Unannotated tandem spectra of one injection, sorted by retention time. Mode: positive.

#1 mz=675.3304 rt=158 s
++++ (above 50% of base peak): 675.3328
+++ (20-50%): 658.3135
++ (5-20%): 112.0865 147.0747 171.0746 179.1208 181.1057 183.1312 189.0701 217.1148 227.1039 230.1485 234.1131 236.1371 241.1286 244.1299 245.0822 274.1467 276.1233 282.1447 296.1312 332.1477 333.1607 348.1861 357.2023 368.1617 380.1353 384.1964 402.2015 431.1531 436.2325 546.2859 620.2099 659.3105 672.3228 673.3397

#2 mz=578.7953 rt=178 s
++++ (above 50% of base peak): 217.1187
+++ (20-50%): 215.1385 229.1550 314.1714 350.1406 376.1888 578.7933
++ (5-20%): 120.0481 148.0422 185.1280 203.1017 217.1612 218.1208 230.1514 242.1134 244.1294 245.0950 245.1247 246.1331 258.1424 268.1263 306.1150 312.1927 315.1731 332.1259 332.1657 337.1502 351.1441 358.1737 375.1486 414.1914 425.2146 428.2142 514.2872 576.2882 577.2829

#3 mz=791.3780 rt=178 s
++++ (above 50% of base peak): 215.1384 431.2112 530.2800 791.3772
+++ (20-50%): 215.0970 217.0824 244.0950 262.1008 316.1521 316.1859 317.1483 361.1738 399.1867 413.1993 430.2370 445.1868 446.1966 477.1977 502.2856 503.2839 531.2791 547.2510 577.2551 641.3164 659.3242 788.3864
++ (5-20%): 197.1283 216.1366 226.1098 359.1655 384.2066 417.1987 432.2192 511.2111 542.2352 631.3345

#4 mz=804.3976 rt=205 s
++++ (above 50% of base peak): 428.2129 472.2401
+++ (20-50%): 226.1179 229.1556 355.1588 473.2438
++ (5-20%): 102.0811 188.1116 198.1204 199.1448 217.1146 219.0808 239.1154 244.1282 245.1286 270.9512 297.1334 298.1790 340.1170 357.1751 426.1833 429.2088 455.2154 474.2401 504.2408 514.2863 575.2883 598.2232 634.2737 643.3441 685.3469 710.8314 748.3998 750.3677 769.3718 802.3870

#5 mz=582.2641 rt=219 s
++++ (above 50% of base peak): 230.1135
+++ (20-50%): 534.2170
++ (5-20%): 86.0961 147.0719 157.0975 187.1013 200.1362 201.1179 202.1068 213.0860 214.0959 215.1373 217.0807 226.1147 229.1165 229.1548 231.1192 244.1319 300.1535 302.1700 310.2076 322.1523 343.1973 356.1712 358.1675 362.1748 365.2184 436.2088 438.7447 466.2363 472.2171 483.2057 497.7691 535.2183 578.7690 580.2938

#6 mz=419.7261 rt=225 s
++++ (above 50% of base peak): 230.1125
+++ (20-50%): 155.0821 183.1491 213.0869 337.2227
++ (5-20%): 110.0693 116.0721 127.0835 129.1035 132.0817 133.0607 138.1236 156.0820 172.1094 184.1535 195.1132 197.1253 201.1443 203.1064 217.1333 231.1137 240.1689 245.1282 246.1341 251.1424 252.1360 253.1360 269.1674 302.1550 313.1847 338.2306 365.2153 366.2183 371.2024 379.1519 399.1983

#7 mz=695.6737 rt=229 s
++++ (above 50% of base peak): 244.1287 428.2136
+++ (20-50%): 212.1392 323.1713 331.1600 341.1830 440.2508 451.2906
++ (5-20%): 106.0506 120.0817 211.1430 217.1178 226.1148 244.1644 255.1723 295.1743 296.1573 352.2278 366.1807 395.2293 429.2180 430.2450 441.2496 452.2999 454.2682 485.2367 485.7425 526.2750 575.2773 590.2859 633.8087 661.0046 661.3200 674.3205 682.3569 690.3464

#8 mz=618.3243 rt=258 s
++++ (above 50% of base peak): 136.0778 230.1123
+++ (20-50%): 185.1654 213.1590 215.1391 229.1554 283.1036 376.2208 512.2537 513.2532 616.3007
++ (5-20%): 86.0946 105.0286 118.0871 120.0762 137.0782 141.9322 186.1638 199.1057 211.1402 214.1625 217.1367 261.1223 286.1724 344.1433 348.2192 367.2084 379.2751 431.7240 433.1998 440.2289 474.7574 492.1915 512.7500 519.7849 609.3350

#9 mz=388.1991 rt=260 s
++++ (above 50% of base peak): 120.0851 149.0244 171.1543 195.1147 199.1198 200.1337 223.0594 235.1086 249.1100 256.9998 259.1266 297.1463 297.6796 302.1134 317.1078 322.0439 331.2123 337.1248 341.2068 345.6638 360.1667 369.1711 376.1728 381.6715 386.1733
+++ (20-50%): 100.0707 116.0695 143.0903 167.1195 272.1472 300.1264 318.1068 331.1038 342.1291 359.6670

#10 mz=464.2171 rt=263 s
++++ (above 50% of base peak): 407.6734 408.1725
+++ (20-50%): 358.1405 464.2151
++ (5-20%): 86.0964 127.0850 136.0797 149.0697 161.1014 169.1319 174.0547 212.1824 223.0941 223.1476 229.1495 234.1212 250.1518 292.1716 312.0926 336.1532 354.0289 355.8416 360.1898 361.6627 372.1299 373.8499 374.0921 379.6570 381.2041 391.6711 408.6739 419.1675 419.6927 420.1530 432.7019 457.2137

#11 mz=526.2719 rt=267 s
++++ (above 50% of base peak): 229.1537
+++ (20-50%): 230.1572 277.1546 383.2234 399.2035
++ (5-20%): 115.0898 129.1015 155.0840 217.1335 224.0672 227.1007 228.1373 233.1925 234.1339 245.1243 262.1010 263.1476 286.1746 287.1389 302.1413 305.1490 306.1594 339.2344 355.7758 361.1791 365.7855 370.1709 371.1583 384.2257 399.1221 400.1991 417.7015 422.1336 425.1877 464.7535 486.2251

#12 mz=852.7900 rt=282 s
++++ (above 50% of base peak): 245.1131
+++ (20-50%): 226.1179 246.1154 453.2469 653.3682
++ (5-20%): 116.0738 152.1269 173.1231 173.1478 233.1588 244.1314 247.1259 344.1789 355.1585 395.2723 398.2302 426.2290 454.2464 457.2196 519.2774 523.2487 573.2787 583.3209 601.3150 635.3509 636.3270 638.3425 682.9929 733.7887 784.1614 784.3896 796.9555 813.8917 838.4266 850.4537 850.7958

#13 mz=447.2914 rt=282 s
++++ (above 50% of base peak): 447.2916
++ (5-20%): 93.0741 100.0746 124.1290 131.0079 136.0731 140.0038 141.1116 146.0565 149.0144 159.0973 162.0268 166.0675 182.0968 223.1484 267.1591 272.1241 282.9330 283.1370 286.1992 289.9512 290.9981 305.0921 307.2383 314.9801 323.2042 325.0724 325.1693 331.0928 333.2268 337.3177 338.7033 353.1592 368.0775 387.2374 397.0472

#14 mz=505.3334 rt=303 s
++++ (above 50% of base peak): 505.3331
++ (5-20%): 96.0451 101.0753 119.0871 125.0942 130.9987 146.9587 150.0985 199.0382 213.2006 222.9344 227.1182 233.9698 245.1596 248.9372 262.2332 266.1623 279.9946 298.1662 298.8703 299.0422 306.0440 322.0399 329.0448 352.1771 352.2405 353.1702 355.2054 359.2482 375.0372 388.1687 393.9435 411.0481 427.6770 455.2151 486.3748

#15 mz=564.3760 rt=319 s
++++ (above 50% of base peak): 233.1861 564.3824
+++ (20-50%): 142.1241 149.0096 153.1019 161.0011 170.9887 212.1108 216.1280 251.1063 253.0632 263.0421 265.1516 284.1281 294.9349 299.1009 302.1478 307.9007 313.0251 329.0667 354.9277 357.0402 360.9574 369.9028 371.1656 375.0900 375.2286 383.0202 413.4966 434.0195 441.4393 462.1766 512.9458 542.2486 549.0189 556.3885

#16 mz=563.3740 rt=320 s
++++ (above 50% of base peak): 563.3770
++ (5-20%): 133.0634 151.0154 153.1261 176.1027 181.0276 193.0261 208.0735 231.1017 244.8978 270.9638 271.0260 274.1703 281.9802 293.1616 309.0067 311.0824 316.9865 323.9329 338.0552 357.1370 360.0356 360.1978 362.2191 362.9913 365.0736 376.9240 380.1690 380.8359 396.9394 415.0188 429.0258 445.0920 469.8700 495.9962 551.4890

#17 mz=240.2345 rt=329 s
++++ (above 50% of base peak): 159.0705
+++ (20-50%): 172.0741 184.0761
++ (5-20%): 89.0378 91.0557 93.1184 116.9946 120.0983 130.0647 136.0084 144.0418 145.0974 155.0144 158.0641 160.0744 167.0118 168.0771 169.1716 172.9520 173.0869 174.1383 179.1210 183.7910 184.9517 185.0831 201.9407 211.1193 223.8293
+ (below 5%): 191.0791

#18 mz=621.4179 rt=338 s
++++ (above 50% of base peak): 621.4195
++ (5-20%): 116.0695 139.8745 151.0085 210.0430 245.1319 251.9828 263.0840 301.2294 309.9552 310.9114 321.9796 322.1651 322.9970 328.9910 339.0180 348.0524 370.9205 382.0988 404.8931 406.7152 406.9117 412.7632 421.7330 424.0796 432.9352 457.0242 458.7555 459.0493 463.2714 477.0863 506.2370 518.9650 531.1453 539.9918 558.0220

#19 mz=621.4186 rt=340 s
++++ (above 50% of base peak): 621.4144
++ (5-20%): 169.0191 178.1379 197.1501 202.1102 227.1517 228.1295 259.9821 265.9425 267.1108 285.9543 288.9202 289.9483 301.8719 301.9756 329.0131 332.9190 349.1478 371.0436 389.2161 397.2064 398.9179 434.8406 455.9885 458.9776 464.4837 477.9755 500.2531 524.0229 532.1498 540.0134 541.0142 562.9787 592.7235 616.2117 619.2355

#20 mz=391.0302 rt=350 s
++++ (above 50% of base peak): 149.0240
+++ (20-50%): 389.2466
++ (5-20%): 68.9855 111.0619 138.0937 155.0614 163.1119 164.9221 167.0253 175.0288 176.0349 184.9166 188.0796 191.0545 198.8425 217.9823 225.9848 245.0324 250.9713 252.9277 256.9333 256.9970 257.1468 266.9452 269.1291 280.9075 281.0808 288.9405 295.9571 299.1634 307.0089 307.1448 326.1959 333.1843 334.1680 336.0603

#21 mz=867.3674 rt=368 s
++++ (above 50% of base peak): 453.1679
+++ (20-50%): 454.1699
++ (5-20%): 455.1703 456.1824
+ (below 5%): 142.1855 159.1297 229.1749 239.2935 246.2158 292.0567 303.3130 306.8372 313.7567 323.1144 365.9024 393.1033 436.9019 437.1855 448.3487 452.7328 453.1174 454.2212 454.2358 454.2737 455.0579 456.2164 456.6538 457.1722 498.2882 532.2354 576.3425 644.9465 749.7866 756.1252 759.6605 764.2809

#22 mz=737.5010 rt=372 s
++++ (above 50% of base peak): 737.4988
++ (5-20%): 86.1022 133.0866 167.0268 175.1257 184.0063 188.9577 191.0650 211.1015 254.0031 285.1139 286.9630 290.9945 339.1789 341.6620 344.1652 391.1432 437.1989 448.0208 490.1966 493.1985 498.3286 525.1236 543.1420 567.9078 577.6514 581.7001 640.7335 664.9044 680.8167 696.8503 697.2596 714.1053 717.1898 722.8120 724.2664

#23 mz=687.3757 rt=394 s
++++ (above 50% of base peak): 409.1888 410.1981
+++ (20-50%): 335.1509 336.1653 353.1632
++ (5-20%): 148.9729 205.1051 221.1126 240.7965 275.7628 285.1875 316.1769 317.1447 323.1502 336.8432 354.1719 371.3183 389.1326 408.7658 409.2643 412.0843 412.2700 413.1746 413.2616 466.9491 467.2112 553.1995 557.0496 591.1595 595.3365 595.3582 596.3280 617.9927 638.3149 661.3359 662.3616

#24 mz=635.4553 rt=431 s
++++ (above 50% of base peak): 337.2030
+++ (20-50%): 355.2180
++ (5-20%): 131.0718 140.9936 142.9335 172.0511 194.1220 203.1061 233.0710 319.1942 320.1917 320.2592 321.2416 323.2117 333.9206 337.1103 338.1134 338.2067 339.2050 340.1539 342.7767 343.2112 343.2370 356.2154 363.0266 365.1241 373.0449 374.2207 407.0804 467.1963 468.8336 490.9855 519.3005 615.1113 632.4435 633.4488

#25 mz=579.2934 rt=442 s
++++ (above 50% of base peak): 301.1417
+++ (20-50%): 302.1496
++ (5-20%): 86.0969 129.1008 131.0969 169.0165 199.1817 214.9113 217.1348 221.1340 242.1472 245.0764 266.1403 282.2718 286.1358 288.1224 296.7852 299.1873 300.2336 303.1339 303.1660 303.3083 306.8591 309.0848 337.0959 344.7526 354.1542 380.2635 421.0358 427.2670 437.7971 452.2479 465.2552 485.2237 546.0473 555.2509

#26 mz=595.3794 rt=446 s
++++ (above 50% of base peak): 319.2247
+++ (20-50%): 320.2296
++ (5-20%): 301.1406 302.1427 319.2709 595.3854
+ (below 5%): 119.0851 123.0837 124.9410 137.1315 165.9932 167.1144 192.1053 203.1032 242.2861 257.1114 279.1573 279.2340 280.2376 281.2370 291.7108 296.2509 297.0897 298.1323 302.1790 319.7031 322.2990 324.0376 324.1843 337.0992 341.1995 391.4229 415.0686 537.1318 538.0859 593.7153

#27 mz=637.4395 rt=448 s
++++ (above 50% of base peak): 341.2040
++ (5-20%): 87.0473 132.0976 140.0672 161.0009 236.9958 247.2400 253.1387 272.9738 279.2299 291.2351 311.3072 319.2219 327.0247 335.2725 337.0950 338.1945 341.0851 341.2659 342.2110 343.2141 352.9235 373.2169 383.1870 391.2137 413.1504 421.0876 471.2202 497.4056 513.9857 524.1442 564.0907 585.0178 596.0416 634.3533 635.4202

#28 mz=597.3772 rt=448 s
++++ (above 50% of base peak): 319.2228
++ (5-20%): 87.0436 130.0516 142.0623 173.1371 227.0342 243.2800 244.0930 246.7339 257.1428 263.1288 266.1395 281.0932 287.8424 301.1339 303.1780 310.3119 315.1173 320.2300 323.2467 328.3346 332.0661 335.2216 341.1976 342.2101 353.1849 357.1749 361.1835 363.2114 372.1730 389.1953 394.1569 479.2765 505.1588 527.0884 595.3853

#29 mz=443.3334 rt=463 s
++++ (above 50% of base peak): 443.3361
+++ (20-50%): 165.0893 181.1175
++ (5-20%): 52.9647 95.0834 113.9717 115.0353 136.0617 138.0749 143.8715 165.1186 176.0690 179.0916 182.1212 183.9931 223.0804 251.1601 276.1003 283.0036 283.2711 284.2758 291.2291 297.1984 298.2115 312.2557 353.0700 364.3308 383.2269 385.1953 386.1824 389.1297 401.2099 405.1896 423.2617 441.3145 441.4022

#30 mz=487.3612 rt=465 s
++++ (above 50% of base peak): 487.3607
++ (5-20%): 113.0251 140.0652 148.0141 148.1036 150.0867 176.0612 177.0861 181.0905 210.1124 226.9450 228.9769 235.9632 239.1589 273.1354 274.1022 295.0275 298.8676 301.1953 304.2667 335.1570 336.9973 344.2396 345.2399 357.1458 371.1699 372.6727 375.1906 376.1886 388.0168 390.0675 393.2227 405.1937 424.2930 428.2825 436.1514

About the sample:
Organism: Pseudomonas aeruginosa
MS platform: maXis
Preparation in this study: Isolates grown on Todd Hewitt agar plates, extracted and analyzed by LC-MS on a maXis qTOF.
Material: clinical isolate from cystic fibrosis patient
Medium: Todd Hewitt agar
Study: CF Strains Todd Hewitt Agar
Tags: Cystic fibrosis, bacterial isolates
